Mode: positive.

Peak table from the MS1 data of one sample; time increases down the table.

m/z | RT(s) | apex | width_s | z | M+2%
129.043 | 145 | 9.1e0 | 5 | - | -
166.091 | 145 | 7.1e0 | 3 | - | -
130.970 | 145 | 7.7e1 | 13 | - | -
112.019 | 146 | 1.2e1 | 3 | - | -
336.035 | 146 | 1.2e1 | 2 | - | -
139.978 | 146 | 9.1e0 | 5 | - | -
119.053 | 147 | 1.1e1 | 2 | - | -
102.103 | 148 | 4.1e0 | 3 | - | -
158.006 | 149 | 3.0e1 | 11 | - | -
139.024 | 151 | 1.5e1 | 6 | - | -
114.966 | 151 | 1.4e1 | 6 | - | -
112.009 | 151 | 1.4e1 | 3 | - | -
159.975 | 155 | 1.1e1 | 6 | - | -
180.084 | 156 | 6.6e0 | 5 | - | -
102.033 | 156 | 6.4e0 | 6 | - | -
130.967 | 156 | 6.5e1 | 11 | - | -
186.956 | 156 | 4.5e1 | 4 | - | -
142.960 | 156 | 8.7e0 | 2 | - | -
143.967 | 157 | 8.1e0 | 5 | - | -
100.505 | 157 | 7.1e0 | 3 | - | -
130.971 | 157 | 7.1e1 | 9 | - | -
210.933 | 157 | 1.3e1 | 3 | - | -
169.049 | 158 | 9.2e0 | 3 | - | -
166.076 | 159 | 1.1e1 | 4 | - | -
141.963 | 160 | 5.6e1 | 6 | - | -
155.030 | 160 | 3.1e1 | 3 | - | -
202.957 | 160 | 1.9e1 | 2 | - | -
129.036 | 160 | 1.0e1 | 4 | - | -
102.016 | 161 | 1.5e1 | 9 | - | -
139.025 | 161 | 1.7e1 | 4 | - | -
100.506 | 162 | 8.1e0 | 4 | - | -
101.053 | 163 | 5.1e0 | 5 | - | -
405.151 | 163 | 4.7e1 | 5 | - | -
184.978 | 163 | 1.3e1 | 3 | - | -
128.984 | 163 | 8.1e0 | 5 | - | -
157.033 | 164 | 7.1e0 | 9 | - | -
128.949 | 165 | 2.2e1 | 8 | - | -
147.047 | 165 | 7.1e0 | 5 | - | -
113.971 | 165 | 2.8e1 | 5 | - | -
112.956 | 165 | 9.1e0 | 4 | - | -
141.960 | 166 | 6.5e1 | 7 | - | -
113.964 | 166 | 4.5e1 | 4 | - | -
111.017 | 166 | 3.7e1 | 4 | - | -
171.992 | 167 | 1.3e1 | 6 | - | -
112.024 | 169 | 8.7e0 | 5 | - | -
130.969 | 170 | 6.3e1 | 10 | - | -
186.960 | 170 | 4.8e1 | 7 | - | -
124.954 | 171 | 3.0e0 | 4 | - | -
113.968 | 172 | 3.6e1 | 6 | - | -
142.969 | 172 | 1.4e1 | 5 | - | -
128.959 | 173 | 3.1e1 | 8 | - | -
110.012 | 173 | 9.1e0 | 6 | - | -
157.034 | 173 | 8.1e0 | 5 | - | -
130.965 | 173 | 5.6e1 | 5 | - | -
111.978 | 177 | 5.3e0 | 4 | - | -
128.953 | 178 | 2.7e1 | 7 | - | -
119.052 | 179 | 6.5e0 | 2 | - | -
111.023 | 179 | 5.6e1 | 10 | - | -
169.985 | 179 | 1.1e1 | 6 | - | -
130.970 | 180 | 5.9e1 | 6 | - | -
130.005 | 181 | 1.1e1 | 8 | - | -
102.012 | 181 | 7.7e0 | 9 | - | -
143.954 | 182 | 1.0e1 | 7 | - | -
113.966 | 183 | 3.3e1 | 6 | - | -
128.957 | 183 | 2.5e1 | 6 | - | -
210.930 | 185 | 8.1e0 | 5 | - | -
142.959 | 188 | 4.0e0 | 4 | - | -
157.084 | 188 | 3.0e1 | 3 | - | -
128.945 | 188 | 2.3e1 | 8 | - | -
112.965 | 188 | 6.1e0 | 4 | - | -
110.020 | 189 | 2.0e1 | 6 | - | -
102.090 | 189 | 5.1e0 | 6 | - | -
119.047 | 190 | 7.1e0 | 4 | - | -
186.954 | 191 | 4.5e1 | 7 | - | -
111.020 | 192 | 5.5e1 | 4 | - | -
222.034 | 193 | 9.8e0 | 4 | - | -
147.053 | 193 | 6.0e0 | 4 | - | -
112.967 | 193 | 5.1e0 | 3 | - | -
101.038 | 194 | 6.1e0 | 4 | - | -
115.973 | 194 | 4.1e0 | 3 | - | -
142.962 | 194 | 9.5e0 | 4 | - | -
153.968 | 195 | 4.1e0 | 4 | - | -
111.024 | 195 | 5.1e1 | 3 | - | -
113.962 | 195 | 3.6e1 | 9 | - | -
111.982 | 196 | 1.2e1 | 4 | - | -
110.018 | 197 | 2.0e1 | 6 | - | -
102.020 | 197 | 1.4e1 | 9 | - | -
112.015 | 198 | 1.7e1 | 7 | - | -
143.038 | 198 | 5.1e0 | 4 | - | -
130.005 | 200 | 1.0e1 | 4 | - | -
184.984 | 202 | 9.1e0 | 5 | - | -
115.957 | 202 | 6.1e0 | 5 | - | -
129.038 | 203 | 1.2e1 | 4 | - | -
171.994 | 203 | 1.2e1 | 5 | - | -
141.960 | 204 | 4.6e1 | 5 | - | -
202.957 | 205 | 1.0e1 | 4 | - | -
601.183 | 206 | 8.1e0 | 4 | - | -
184.959 | 208 | 6.7e0 | 4 | - | -
149.947 | 208 | 1.0e1 | 6 | - | -
241.890 | 208 | 4.1e0 | 6 | - | -
160.964 | 211 | 4.1e0 | 4 | - | -
141.961 | 211 | 4.4e1 | 3 | - | -
158.005 | 212 | 3.2e1 | 3 | - | -
130.969 | 212 | 6.9e1 | 34 | - | -
114.974 | 212 | 1.0e1 | 7 | - | -
111.511 | 212 | 5.1e0 | 5 | - | -
130.154 | 213 | 5.3e0 | 4 | - | -
139.028 | 216 | 1.2e1 | 7 | - | -
603.186 | 216 | 7.4e1 | 3 | - | -
436.168 | 216 | 6.4e1 | 10 | - | -
159.961 | 216 | 1.3e1 | 6 | - | -
128.949 | 217 | 2.8e1 | 5 | - | -
102.024 | 217 | 1.4e1 | 9 | - | -
129.040 | 219 | 1.0e1 | 6 | - | -
141.958 | 220 | 4.7e1 | 15 | - | -
128.953 | 221 | 3.5e1 | 5 | - | -
313.036 | 221 | 4.1e0 | 4 | - | -
102.036 | 221 | 7.1e0 | 4 | - | -
111.021 | 222 | 6.1e1 | 9 | - | -
437.230 | 222 | 8.1e0 | 4 | - | -
114.974 | 223 | 1.3e1 | 3 | - | -
100.504 | 224 | 9.8e0 | 5 | - | -
139.020 | 225 | 2.0e1 | 9 | - | -
111.024 | 226 | 5.1e1 | 6 | - | -
113.013 | 226 | 4.3e0 | 5 | - | -
102.084 | 226 | 4.1e0 | 6 | - | -
583.837 | 227 | 4.4e1 | 3 | - | -
924.090 | 228 | 1.5e1 | 3 | - | -
102.019 | 228 | 1.3e1 | 3 | - | -
680.070 | 228 | 9.0e1 | 4 | - | -
143.958 | 228 | 8.1e0 | 3 | - | -
989.250 | 229 | 1.2e1 | 2 | - | -
169.980 | 230 | 1.2e1 | 5 | - | -
393.207 | 230 | 4.0e1 | 3 | - | -
933.267 | 230 | 9.1e0 | 3 | - | -
112.016 | 231 | 2.1e1 | 4 | - | -
580.143 | 232 | 6.3e1 | 3 | - | -
341.141 | 233 | 2.3e1 | 3 | - | -
139.023 | 234 | 1.6e1 | 6 | - | -
209.153 | 235 | 4.7e1 | 4 | - | -
494.160 | 235 | 4.1e0 | 5 | - | -
615.123 | 236 | 1.9e1 | 7 | - | -
442.121 | 236 | 1.8e1 | 4 | - | -
110.021 | 237 | 2.6e1 | 14 | - | -
130.969 | 238 | 6.4e1 | 4 | - | -
102.028 | 238 | 9.1e0 | 4 | - | -
111.023 | 238 | 6.0e1 | 7 | - | -
111.983 | 239 | 8.1e0 | 5 | - | -
111.522 | 239 | 6.1e0 | 5 | - | -
147.038 | 239 | 5.1e0 | 5 | - | -
208.938 | 240 | 5.1e0 | 3 | - | -
111.018 | 242 | 5.3e1 | 6 | - | -
113.962 | 242 | 2.6e1 | 5 | - | -
593.181 | 244 | 2.6e1 | 4 | - | -
716.027 | 244 | 2.0e1 | 3 | - | -
527.990 | 244 | 1.0e1 | 3 | - | -
593.092 | 244 | 3.5e1 | 3 | - | -
954.106 | 244 | 5.1e0 | 4 | - | -
102.023 | 245 | 1.1e1 | 4 | - | -
958.114 | 245 | 4.3e1 | 4 | - | -
145.930 | 247 | 1.0e1 | 5 | - | -
113.967 | 248 | 3.6e1 | 4 | - | -
110.017 | 248 | 2.1e1 | 4 | - | -
139.031 | 248 | 9.1e0 | 7 | - | -
128.956 | 248 | 2.7e1 | 3 | - | -
957.192 | 249 | 1.0e1 | 5 | - | -
171.989 | 249 | 1.3e1 | 5 | - | -
145.951 | 250 | 6.0e0 | 6 | - | -
776.101 | 250 | 8.1e0 | 2 | - | -
407.109 | 252 | 4.1e0 | 5 | - | -
141.960 | 254 | 4.9e1 | 5 | - | -
129.031 | 254 | 7.3e0 | 4 | - | -
110.020 | 254 | 2.2e1 | 9 | - | -
100.504 | 255 | 1.0e1 | 5 | - | -
158.004 | 256 | 3.1e1 | 5 | - | -
143.961 | 256 | 1.2e1 | 4 | - | -
111.018 | 257 | 7.0e1 | 4 | - | -
182.981 | 259 | 1.8e1 | 7 | - | -
139.021 | 259 | 1.3e1 | 9 | - | -
236.941 | 260 | 9.1e0 | 5 | - | -
110.016 | 260 | 2.7e1 | 3 | - | -
113.966 | 261 | 3.8e1 | 7 | - | -
102.087 | 261 | 8.7e0 | 3 | - | -
128.952 | 262 | 3.2e1 | 4 | - | -
112.017 | 262 | 2.1e1 | 3 | - | -
426.033 | 263 | 3.6e1 | 3 | - | -
113.969 | 264 | 4.3e1 | 5 | - | -
573.101 | 264 | 1.2e1 | 3 | - | -
489.247 | 265 | 1.2e1 | 3 | - | -
819.157 | 265 | 4.8e1 | 4 | - | -
681.125 | 265 | 2.9e1 | 4 | - | -
102.014 | 265 | 1.2e1 | 4 | - | -
808.157 | 265 | 6.1e0 | 5 | - | -
678.095 | 266 | 8.7e1 | 4 | - | -
679.072 | 266 | 4.4e1 | 4 | - | -
785.163 | 266 | 1.7e1 | 3 | - | -
772.300 | 266 | 9.1e0 | 4 | - | -
110.520 | 270 | 5.1e0 | 3 | - | -
537.209 | 271 | 1.2e1 | 4 | - | -
100.503 | 272 | 1.1e1 | 2 | - | -
110.019 | 272 | 2.4e1 | 16 | - | -
119.051 | 272 | 8.1e0 | 6 | - | -
186.964 | 273 | 6.3e1 | 5 | - | -
111.982 | 273 | 1.0e1 | 6 | - | -
182.982 | 273 | 1.9e1 | 6 | - | -
221.043 | 273 | 5.1e0 | 5 | - | -
128.953 | 274 | 3.6e1 | 6 | - | -
129.038 | 274 | 1.5e1 | 6 | - | -
143.961 | 274 | 1.1e1 | 5 | - | -
787.223 | 276 | 7.6e1 | 5 | - | -
113.960 | 276 | 2.2e1 | 3 | - | -
142.958 | 276 | 5.1e0 | 4 | - | -
130.968 | 277 | 7.7e1 | 21 | - | -
114.969 | 279 | 9.1e0 | 4 | - | -
143.969 | 279 | 8.1e0 | 5 | - | -
758.200 | 280 | 7.0e1 | 4 | - | -
505.206 | 280 | 3.6e1 | 4 | - | -
789.157 | 280 | 1.5e1 | 3 | - | -
621.170 | 281 | 2.2e1 | 4 | - | -
139.017 | 281 | 1.3e1 | 7 | - | -
199.978 | 281 | 1.1e1 | 5 | - | -
100.514 | 282 | 7.8e0 | 10 | - | -
689.161 | 282 | 5.1e0 | 5 | - | -
576.128 | 283 | 5.1e0 | 3 | - | -
143.041 | 283 | 6.1e0 | 7 | - | -
102.026 | 284 | 1.1e1 | 5 | - | -
130.970 | 284 | 8.0e1 | 8 | - | -
756.291 | 284 | 1.2e1 | 6 | - | -
112.017 | 286 | 4.5e1 | 13 | - | -
159.962 | 286 | 1.8e1 | 6 | - | -
157.999 | 286 | 3.3e1 | 6 | - | -
153.977 | 286 | 4.1e0 | 6 | - | -
787.235 | 287 | 1.2e1 | 3 | - | -
113.965 | 287 | 4.7e1 | 22 | - | -
186.959 | 288 | 7.1e1 | 4 | - | -
568.214 | 288 | 4.1e0 | 4 | - | -
374.998 | 290 | 6.6e1 | 4 | - | -
186.956 | 291 | 6.0e1 | 5 | - | -
182.977 | 293 | 2.0e1 | 3 | - | -
102.014 | 294 | 1.7e1 | 5 | - | -
523.115 | 297 | 5.9e0 | 3 | - | -
111.526 | 297 | 1.0e1 | 5 | - | -
102.009 | 297 | 7.8e0 | 3 | - | -
577.144 | 298 | 3.7e1 | 3 | - | -
581.134 | 298 | 3.2e1 | 3 | - | -
139.022 | 298 | 1.5e1 | 5 | - | -
143.963 | 298 | 1.4e1 | 5 | - | -
119.051 | 299 | 5.1e0 | 4 | - | -
139.024 | 301 | 1.3e1 | 7 | - | -
515.183 | 302 | 3.6e1 | 5 | - | -
102.020 | 304 | 2.1e1 | 6 | - | -
111.516 | 305 | 1.3e1 | 3 | - | -
117.940 | 305 | 1.3e1 | 4 | - | -
113.016 | 306 | 3.0e0 | 4 | - | -
413.278 | 307 | 4.1e0 | 3 | - | -
165.972 | 307 | 3.0e0 | 4 | - | -
145.953 | 307 | 1.3e1 | 6 | - | -
130.010 | 307 | 1.1e1 | 2 | - | -
100.507 | 308 | 8.9e0 | 4 | - | -
142.964 | 310 | 7.9e0 | 6 | - | -
111.021 | 311 | 8.6e1 | 49 | - | -
128.951 | 311 | 3.9e1 | 10 | - | -
639.168 | 311 | 1.5e1 | 6 | - | -
137.975 | 312 | 6.1e0 | 4 | - | -
141.958 | 313 | 6.1e1 | 12 | - | -
113.965 | 314 | 3.8e1 | 9 | - | -
105.044 | 315 | 1.0e1 | 4 | - | -
130.964 | 316 | 7.8e1 | 7 | - | -
113.025 | 316 | 8.1e0 | 3 | - | -
141.963 | 317 | 5.4e1 | 6 | - | -
1017.316 | 317 | 5.1e0 | 3 | - | -
522.235 | 318 | 3.6e1 | 3 | - | -
593.023 | 318 | 2.0e1 | 4 | - | -
185.000 | 318 | 1.5e1 | 3 | - | -
169.976 | 318 | 1.3e1 | 4 | - | -
187.960 | 318 | 1.1e1 | 4 | - | -
183.980 | 319 | 6.1e0 | 5 | - | -
100.510 | 320 | 1.5e1 | 6 | - | -
741.216 | 321 | 1.0e1 | 4 | - | -
393.187 | 321 | 5.2e1 | 4 | - | -
201.019 | 321 | 6.5e0 | 3 | - | -
241.885 | 322 | 1.2e1 | 4 | - | -
143.952 | 322 | 1.0e1 | 6 | - | -
182.984 | 322 | 2.2e1 | 5 | - | -
112.019 | 324 | 3.5e1 | 5 | - | -
154.995 | 324 | 2.1e1 | 5 | - | -
114.972 | 324 | 8.1e0 | 4 | - | -
102.090 | 324 | 8.1e0 | 11 | - | -
112.516 | 324 | 6.8e0 | 7 | - | -
111.022 | 324 | 9.1e1 | 9 | - | -
110.016 | 325 | 3.8e1 | 14 | - | -
128.942 | 325 | 2.6e1 | 3 | - | -
157.035 | 327 | 8.1e0 | 8 | - | -
186.957 | 327 | 7.8e1 | 11 | - | -
112.015 | 327 | 4.2e1 | 8 | - | -
130.015 | 328 | 1.3e1 | 9 | - | -
182.999 | 329 | 8.7e0 | 4 | - | -
110.518 | 329 | 6.1e0 | 3 | - | -
151.943 | 329 | 5.1e0 | 4 | - | -
111.511 | 330 | 8.1e0 | 6 | - | -
187.952 | 331 | 8.1e0 | 5 | - | -
845.192 | 331 | 5.1e0 | 5 | - | -
494.143 | 332 | 6.8e1 | 4 | - | -
746.197 | 332 | 2.6e1 | 3 | - | -
712.179 | 332 | 3.0e1 | 5 | - | -
102.017 | 332 | 1.0e1 | 6 | - | -
171.998 | 333 | 2.1e1 | 5 | - | -
112.967 | 333 | 7.1e0 | 5 | - | -
154.994 | 333 | 1.9e1 | 5 | - | -
153.968 | 334 | 1.1e1 | 4 | - | -
141.963 | 334 | 5.5e1 | 13 | - | -
715.176 | 334 | 1.6e1 | 5 | - | -
157.039 | 334 | 5.1e0 | 5 | - | -
111.980 | 335 | 1.2e1 | 8 | - | -
100.517 | 335 | 1.2e1 | 3 | - | -
666.195 | 335 | 1.9e1 | 5 | - | -
113.964 | 336 | 4.5e1 | 11 | - | -
159.968 | 336 | 2.4e1 | 6 | - | -
129.039 | 336 | 5.3e0 | 4 | - | -
625.170 | 336 | 5.1e0 | 3 | - | -
130.004 | 337 | 1.4e1 | 5 | - | -
202.956 | 337 | 7.7e0 | 5 | - | -
110.519 | 337 | 7.1e0 | 4 | - | -
193.941 | 337 | 3.0e0 | 4 | - | -
114.971 | 338 | 1.3e1 | 5 | - | -
130.969 | 338 | 8.6e1 | 10 | - | -
111.523 | 338 | 1.2e1 | 7 | - | -
186.960 | 339 | 8.1e1 | 17 | - | -
112.956 | 339 | 8.1e0 | 5 | - | -
771.253 | 340 | 1.3e1 | 5 | - | -
112.018 | 341 | 4.0e1 | 5 | - | -
100.512 | 341 | 1.8e1 | 4 | - | -
199.989 | 341 | 1.3e1 | 5 | - | -
110.018 | 341 | 3.7e1 | 3 | - | -
158.003 | 341 | 3.6e1 | 10 | - | -
823.269 | 341 | 6.4e0 | 4 | - | -
241.892 | 342 | 7.4e0 | 3 | - | -
102.090 | 342 | 6.1e0 | 5 | - | -
117.930 | 342 | 6.1e0 | 3 | - | -
145.926 | 344 | 1.1e1 | 3 | - | -
141.959 | 345 | 5.8e1 | 9 | - | -
101.503 | 347 | 3.0e0 | 4 | - | -
100.515 | 347 | 1.3e1 | 3 | - | -
139.023 | 347 | 1.2e1 | 4 | - | -
158.000 | 349 | 3.0e1 | 4 | - | -
187.964 | 349 | 9.1e0 | 3 | - | -
128.960 | 350 | 3.3e1 | 4 | - | -
171.989 | 351 | 2.3e1 | 6 | - | -
100.499 | 351 | 6.4e0 | 5 | - | -
102.096 | 352 | 9.1e0 | 2 | - | -
186.958 | 352 | 8.1e1 | 12 | - | -
165.058 | 352 | 8.1e0 | 4 | - | -
156.958 | 353 | 1.9e1 | 5 | - | -
169.973 | 353 | 1.5e1 | 6 | - | -
111.978 | 353 | 1.1e1 | 9 | - | -
127.979 | 353 | 7.4e0 | 4 | - | -
110.018 | 353 | 3.3e1 | 8 | - | -
142.965 | 353 | 5.1e0 | 3 | - | -
100.506 | 354 | 1.3e1 | 3 | - | -
145.920 | 354 | 1.0e1 | 6 | - | -
171.993 | 354 | 2.9e1 | 4 | - | -
110.023 | 355 | 3.7e1 | 6 | - | -
199.981 | 355 | 9.9e0 | 6 | - | -
258.890 | 355 | 9.1e0 | 4 | - | -
151.958 | 356 | 9.6e0 | 5 | - | -
141.956 | 357 | 5.5e1 | 3 | - | -
148.967 | 357 | 6.3e0 | 4 | - | -
130.005 | 358 | 1.1e1 | 5 | - | -
139.981 | 358 | 1.1e1 | 5 | - | -
101.036 | 360 | 1.3e1 | 5 | - | -
128.954 | 361 | 4.1e1 | 12 | - | -
158.004 | 361 | 3.3e1 | 11 | - | -
184.980 | 361 | 2.4e1 | 4 | - | -
169.975 | 361 | 1.7e1 | 5 | - | -
141.961 | 362 | 5.5e1 | 4 | - | -
1461.259 | 362 | 1.3e1 | 3 | - | -
151.953 | 363 | 9.6e0 | 3 | - | -
102.083 | 363 | 4.1e0 | 4 | - | -
721.148 | 363 | 1.0e1 | 4 | - | -
659.187 | 365 | 4.2e1 | 4 | - | -
100.517 | 365 | 1.2e1 | 4 | - | -
117.933 | 365 | 8.1e0 | 4 | - | -
113.017 | 365 | 7.4e0 | 5 | - | -
141.955 | 366 | 4.9e1 | 3 | - | -
172.968 | 366 | 8.1e0 | 6 | - | -
166.981 | 366 | 5.1e0 | 4 | - | -
142.965 | 366 | 1.2e1 | 4 | - | -
112.023 | 367 | 2.8e1 | 3 | - | -
671.171 | 367 | 1.4e1 | 3 | - | -
169.987 | 369 | 1.6e1 | 3 | - | -
269.178 | 369 | 9.6e0 | 4 | - | -
199.987 | 370 | 7.1e0 | 7 | - | -
113.964 | 370 | 4.5e1 | 7 | - | -
111.517 | 371 | 1.3e1 | 8 | - | -
199.994 | 372 | 1.5e1 | 4 | - | -
114.964 | 372 | 7.1e0 | 5 | - | -
141.961 | 373 | 5.9e1 | 9 | - | -
111.983 | 373 | 1.4e1 | 4 | - | -
182.989 | 374 | 3.1e1 | 3 | - | -
156.951 | 374 | 8.4e0 | 5 | - | -
